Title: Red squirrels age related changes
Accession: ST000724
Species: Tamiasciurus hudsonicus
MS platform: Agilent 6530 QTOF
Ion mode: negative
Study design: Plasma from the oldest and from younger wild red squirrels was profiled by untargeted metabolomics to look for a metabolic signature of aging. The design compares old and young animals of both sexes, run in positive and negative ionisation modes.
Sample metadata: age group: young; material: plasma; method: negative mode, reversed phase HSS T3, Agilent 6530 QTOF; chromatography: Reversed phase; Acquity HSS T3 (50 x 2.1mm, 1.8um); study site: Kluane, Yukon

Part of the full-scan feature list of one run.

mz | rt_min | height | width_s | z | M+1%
278.875 | 26.90 | 1.2e3 | 46 | - | -
700.602 | 26.90 | 4.0e3 | 7 | 1 | 54
102.933 | 26.90 | 3.2e3 | 6 | - | -
284.878 | 26.91 | 1.6e3 | 15 | - | -
173.957 | 26.92 | 2.5e3 | 3 | - | -
710.631 | 26.92 | 1.9e3 | 6 | - | -
138.893 | 26.93 | 1.5e3 | 5 | - | -
887.567 | 26.94 | 2.2e3 | 100 | - | -
102.940 | 26.96 | 3.6e3 | 10 | - | -
184.905 | 26.96 | 1.1e3 | 3 | - | -
283.264 | 26.97 | 1.6e3 | 38 | - | -
199.851 | 26.97 | 1.3e3 | 13 | - | -
183.856 | 26.98 | 1.5e3 | 26 | - | -
174.882 | 26.98 | 1.4e3 | 16 | - | -
138.896 | 26.99 | 1.4e3 | 25 | - | -
765.555 | 27.02 | 1.2e3 | 8 | 1 | 54
164.921 | 27.03 | 1.7e3 | 5 | - | -
668.576 | 27.04 | 1.3e3 | 7 | 1 | 43
764.550 | 27.05 | 2.0e3 | 7 | - | -
249.843 | 27.06 | 1.7e3 | 26 | - | -
199.849 | 27.07 | 1.4e3 | 9 | - | -
665.536 | 27.10 | 6.8e3 | 7 | 1 | 45
719.456 | 27.10 | 2.3e3 | 7 | 1 | 69
780.376 | 27.10 | 1.6e3 | 9 | 1 | 48
184.908 | 27.10 | 1.2e3 | 10 | - | -
132.869 | 27.10 | 1.4e3 | 42 | - | -
658.510 | 27.11 | 3.6e3 | 9 | 1 | 30
679.508 | 27.14 | 1.2e3 | 6 | 1 | 53
195.812 | 27.16 | 1.2e3 | 12 | - | -
835.647 | 27.17 | 4.9e3 | 8 | 1 | 59
981.650 | 27.17 | 3.1e3 | 8 | 1 | 56
903.634 | 27.17 | 2.7e3 | 9 | 1 | 54
971.622 | 27.17 | 2.0e3 | 8 | 1 | 61
913.663 | 27.18 | 6.9e3 | 9 | 1 | 61
931.624 | 27.18 | 2.5e3 | 8 | 1 | 63
102.943 | 27.19 | 2.6e3 | 5 | - | -
231.931 | 27.19 | 1.7e3 | 14 | - | -
859.687 | 27.19 | 1.6e3 | 8 | 1 | 51
352.917 | 27.19 | 1.2e3 | 26 | - | -
173.926 | 27.20 | 5.4e3 | 5 | - | -
218.955 | 27.20 | 1.7e3 | 24 | - | -
201.888 | 27.20 | 1.2e3 | 10 | - | -
115.955 | 27.20 | 1.5e3 | 28 | - | -
184.910 | 27.21 | 1.3e3 | 11 | - | -
173.957 | 27.22 | 2.8e3 | 5 | - | -
303.898 | 27.22 | 1.2e3 | 30 | - | -
174.879 | 27.22 | 1.2e3 | 7 | - | -
138.894 | 27.25 | 1.7e3 | 43 | - | -
132.872 | 27.27 | 1.3e3 | 8 | - | -
871.690 | 27.30 | 2.1e3 | 9 | - | -
764.550 | 27.30 | 1.5e3 | 6 | 1 | 54
102.933 | 27.32 | 3.6e3 | 5 | - | -
102.953 | 27.32 | 2.9e3 | 5 | - | -
159.950 | 27.33 | 1.4e3 | 5 | - | -
872.691 | 27.34 | 1.2e3 | 9 | - | -
180.973 | 27.35 | 1.4e3 | 54 | - | -
174.882 | 27.37 | 1.2e3 | 21 | - | -
814.588 | 27.39 | 1.5e3 | 8 | 1 | 57
132.869 | 27.39 | 1.3e3 | 32 | - | -
249.843 | 27.40 | 1.6e3 | 17 | - | -
183.856 | 27.40 | 1.4e3 | 14 | - | -
599.320 | 27.41 | 3.8e3 | 34 | 1 | 24
847.658 | 27.43 | 2.6e3 | 7 | - | -
846.663 | 27.45 | 4.5e3 | 8 | - | -
942.634 | 27.45 | 4.3e3 | 7 | 1 | 72
856.688 | 27.45 | 3.0e3 | 8 | 1 | 60
886.651 | 27.45 | 1.3e3 | 9 | - | -
699.634 | 27.46 | 1.4e3 | 8 | 1 | 30
242.941 | 27.46 | 1.3e3 | 4 | - | -
688.603 | 27.47 | 7.2e3 | 8 | 1 | 51
848.655 | 27.47 | 2.3e3 | 8 | 1 | 47
887.643 | 27.47 | 1.3e3 | 3 | - | -
691.603 | 27.48 | 1.2e3 | 7 | - | -
698.632 | 27.49 | 2.8e3 | 8 | - | -
199.851 | 27.50 | 1.4e3 | 27 | - | -
164.924 | 27.52 | 2.2e3 | 69 | - | -
755.555 | 27.57 | 1.4e3 | 8 | - | -
681.524 | 27.57 | 1.4e3 | 8 | 1 | 43
102.933 | 27.58 | 3.5e3 | 8 | - | -
102.953 | 27.58 | 2.8e3 | 8 | - | -
666.605 | 27.59 | 7.8e3 | 7 | 1 | 47
750.555 | 27.59 | 1.4e3 | 7 | - | -
184.909 | 27.59 | 1.3e3 | 15 | - | -
888.569 | 27.64 | 1.3e3 | 54 | - | -
810.589 | 27.65 | 1.3e3 | 8 | 1 | 58
259.871 | 27.65 | 1.5e3 | 44 | - | -
742.540 | 27.65 | 1.2e3 | 37 | - | -
230.871 | 27.66 | 2.6e3 | 42 | - | -
782.504 | 27.67 | 1.9e3 | 16 | 1 | 53
284.878 | 27.69 | 2.0e3 | 43 | 1 | 27
102.934 | 27.70 | 3.4e3 | 10 | 1 | 12
102.953 | 27.70 | 2.7e3 | 10 | - | -
201.884 | 27.70 | 1.4e3 | 17 | - | -
159.947 | 27.70 | 1.3e3 | 23 | - | -
859.535 | 27.71 | 6.2e3 | 60 | - | -
183.856 | 27.73 | 1.6e3 | 28 | - | -
479.321 | 27.73 | 1.5e3 | 41 | - | -
200.859 | 27.76 | 2.8e3 | 43 | - | -
693.623 | 27.78 | 4.3e3 | 7 | 1 | 34
776.571 | 27.79 | 1.8e3 | 7 | 1 | 48
132.869 | 27.80 | 1.3e3 | 4 | - | -
927.524 | 27.82 | 1.2e3 | 44 | 1 | 62
249.844 | 27.83 | 1.4e3 | 26 | - | -
188.903 | 27.85 | 1.7e3 | 76 | - | -
860.539 | 27.85 | 3.3e3 | 59 | - | -
541.270 | 27.86 | 1.6e3 | 33 | - | -
102.933 | 27.88 | 3.7e3 | 3 | - | -
184.909 | 27.88 | 1.2e3 | 41 | - | -
303.899 | 27.90 | 1.3e3 | 36 | - | -
174.881 | 27.90 | 1.2e3 | 9 | - | -
646.238 | 27.95 | 1.5e3 | 12 | 1 | 51
182.901 | 27.95 | 1.2e3 | 17 | - | -
362.946 | 27.95 | 1.5e3 | 12 | - | -
989.645 | 27.95 | 1.4e3 | 10 | - | -
231.931 | 27.95 | 1.3e3 | 14 | - | -
115.956 | 27.95 | 1.3e3 | 14 | - | -
218.956 | 27.96 | 1.4e3 | 118 | - | -
849.662 | 27.97 | 7.0e3 | 9 | 1 | 56
917.650 | 27.97 | 3.7e3 | 11 | 1 | 59
945.638 | 27.97 | 2.6e3 | 10 | 1 | 63
985.637 | 27.97 | 2.4e3 | 10 | 1 | 54
995.665 | 27.99 | 3.9e3 | 10 | 1 | 62
197.808 | 27.99 | 1.6e3 | 19 | - | -
159.948 | 28.00 | 1.8e3 | 19 | - | -
164.924 | 28.00 | 1.9e3 | 2 | - | -
138.896 | 28.00 | 1.5e3 | 14 | - | -
173.928 | 28.01 | 5.6e3 | 37 | - | -
242.943 | 28.03 | 1.3e3 | 53 | - | -
162.840 | 28.05 | 1.2e3 | 52 | - | -
201.887 | 28.06 | 1.5e3 | 19 | - | -
102.934 | 28.13 | 3.6e3 | 11 | - | -
102.953 | 28.15 | 2.7e3 | 11 | - | -
164.919 | 28.18 | 1.8e3 | 12 | - | -
660.591 | 28.19 | 1.4e3 | 7 | 1 | 40
658.591 | 28.21 | 3.1e3 | 8 | 1 | 50
754.566 | 28.22 | 4.2e3 | 7 | 1 | 61
102.943 | 28.23 | 2.8e3 | 5 | - | -
668.620 | 28.24 | 1.2e3 | 6 | - | -
201.885 | 28.25 | 1.2e3 | 4 | - | -
188.903 | 28.25 | 1.7e3 | 41 | - | -
138.895 | 28.26 | 1.4e3 | 32 | - | -
259.873 | 28.30 | 1.2e3 | 10 | - | -
479.320 | 28.32 | 1.2e3 | 29 | - | -
174.881 | 28.32 | 1.2e3 | 21 | - | -
702.617 | 28.35 | 5.0e3 | 8 | 1 | 46
712.647 | 28.35 | 2.0e3 | 8 | 1 | 46
284.878 | 28.35 | 1.6e3 | 37 | - | -
259.870 | 28.36 | 1.2e3 | 19 | - | -
704.617 | 28.37 | 2.2e3 | 9 | 1 | 46
145.032 | 28.37 | 1.2e3 | 142 | - | -
102.934 | 28.39 | 3.1e3 | 11 | - | -
657.523 | 28.42 | 2.0e3 | 9 | 1 | 53
164.923 | 28.44 | 2.0e3 | 22 | - | -
782.583 | 28.44 | 1.3e3 | 10 | - | -
230.872 | 28.45 | 2.1e3 | 64 | - | -
684.607 | 28.45 | 3.7e3 | 8 | 1 | 47
248.963 | 28.45 | 2.6e3 | 5 | - | -
780.582 | 28.46 | 5.3e3 | 8 | 1 | 53
694.636 | 28.46 | 1.3e3 | 8 | 1 | 51
132.869 | 28.48 | 1.4e3 | 45 | - | -
102.953 | 28.50 | 2.6e3 | 11 | - | -
764.570 | 28.50 | 1.7e3 | 9 | - | -
146.926 | 28.53 | 2.2e3 | 4 | - | -
159.946 | 28.53 | 1.2e3 | 3 | - | -
231.930 | 28.53 | 1.1e3 | 23 | - | -
242.943 | 28.57 | 1.5e3 | 66 | - | -
102.933 | 28.59 | 3.3e3 | 9 | - | -
102.954 | 28.59 | 2.8e3 | 9 | - | -
836.539 | 28.63 | 1.1e3 | 52 | 1 | 35
284.877 | 28.66 | 1.8e3 | 55 | - | -
102.944 | 28.67 | 2.8e3 | 5 | - | -
201.885 | 28.69 | 1.3e3 | 21 | - | -
835.535 | 28.70 | 1.7e3 | 79 | - | -
792.582 | 28.71 | 3.1e3 | 10 | 1 | 61
192.929 | 28.71 | 1.1e3 | 19 | - | -
696.607 | 28.71 | 2.5e3 | 9 | 1 | 51
683.539 | 28.82 | 1.5e3 | 10 | - | -
164.923 | 28.83 | 2.1e3 | 19 | - | -
259.872 | 28.88 | 1.4e3 | 30 | - | -
249.843 | 28.88 | 1.3e3 | 13 | - | -
132.869 | 28.90 | 1.4e3 | 36 | - | -
138.895 | 28.91 | 1.3e3 | 23 | - | -
873.709 | 28.95 | 1.5e3 | 13 | - | -
201.885 | 28.95 | 1.5e3 | 16 | - | -
174.882 | 28.95 | 1.2e3 | 4 | - | -
138.898 | 28.99 | 1.2e3 | 6 | - | -
192.928 | 29.01 | 1.5e3 | 27 | - | -
138.893 | 29.03 | 1.3e3 | 3 | - | -
173.928 | 29.06 | 4.6e3 | 55 | - | -
138.898 | 29.06 | 1.3e3 | 4 | - | -
259.872 | 29.08 | 1.3e3 | 61 | - | -
164.923 | 29.09 | 2.0e3 | 19 | - | -
159.950 | 29.12 | 1.2e3 | 5 | - | -
201.889 | 29.13 | 1.2e3 | 7 | - | -
812.546 | 29.15 | 1.2e3 | 14 | - | -
249.843 | 29.16 | 1.2e3 | 41 | - | -
102.943 | 29.19 | 2.9e3 | 2 | - | -
230.874 | 29.21 | 1.5e3 | 4 | - | -
770.579 | 29.23 | 1.4e3 | 9 | - | -
149.920 | 29.23 | 1.2e3 | 8 | - | -
682.640 | 29.24 | 1.4e3 | 10 | - | -
672.607 | 29.25 | 4.2e3 | 9 | 1 | 47
159.947 | 29.25 | 1.7e3 | 57 | - | -
812.573 | 29.25 | 1.6e3 | 19 | - | -
682.634 | 29.25 | 1.3e3 | 7 | 1 | 57
768.581 | 29.26 | 5.7e3 | 9 | 1 | 66
833.516 | 29.26 | 1.3e3 | 18 | 1 | 62
102.933 | 29.28 | 3.5e3 | 9 | 1 | 11
102.954 | 29.28 | 2.8e3 | 9 | - | -
812.564 | 29.28 | 1.6e3 | 8 | - | -
811.533 | 29.33 | 4.7e3 | 37 | - | -
164.923 | 29.36 | 1.8e3 | 13 | - | -
115.953 | 29.36 | 1.4e3 | 36 | - | -
283.264 | 29.36 | 1.2e3 | 39 | - | -
102.944 | 29.37 | 3.1e3 | 6 | - | -
201.887 | 29.37 | 1.6e3 | 14 | - | -
832.513 | 29.38 | 2.4e3 | 34 | - | -
864.576 | 29.38 | 1.2e3 | 3 | - | -
868.487 | 29.41 | 1.2e3 | 31 | - | -
102.934 | 29.43 | 3.2e3 | 12 | 1 | 12
102.954 | 29.43 | 2.7e3 | 12 | - | -
230.871 | 29.44 | 1.7e3 | 32 | - | -
101.024 | 29.49 | 2.9e3 | 5 | - | -
808.515 | 29.49 | 1.7e3 | 38 | 1 | 63
164.923 | 29.50 | 1.7e3 | 7 | - | -
786.530 | 29.51 | 6.6e3 | 39 | - | -
138.895 | 29.54 | 1.5e3 | 30 | - | -
787.533 | 29.55 | 3.3e3 | 38 | 1 | 35
778.586 | 29.56 | 2.4e3 | 10 | 1 | 62
102.945 | 29.57 | 3.0e3 | 5 | - | -
711.626 | 29.58 | 1.4e3 | 11 | - | -
226.978 | 29.59 | 1.5e3 | 39 | - | -
164.921 | 29.64 | 1.8e3 | 6 | - | -
101.024 | 29.66 | 2.5e3 | 3 | - | -
164.924 | 29.75 | 2.2e3 | 11 | - | -
132.869 | 29.75 | 1.4e3 | 34 | - | -
806.598 | 29.78 | 1.5e3 | 12 | 1 | 75
710.624 | 29.80 | 1.4e3 | 15 | - | -
164.920 | 29.81 | 1.7e3 | 6 | - | -
132.872 | 29.84 | 1.2e3 | 3 | - | -
102.943 | 29.92 | 2.8e3 | 7 | - | -
101.024 | 29.96 | 2.7e3 | 6 | - | -
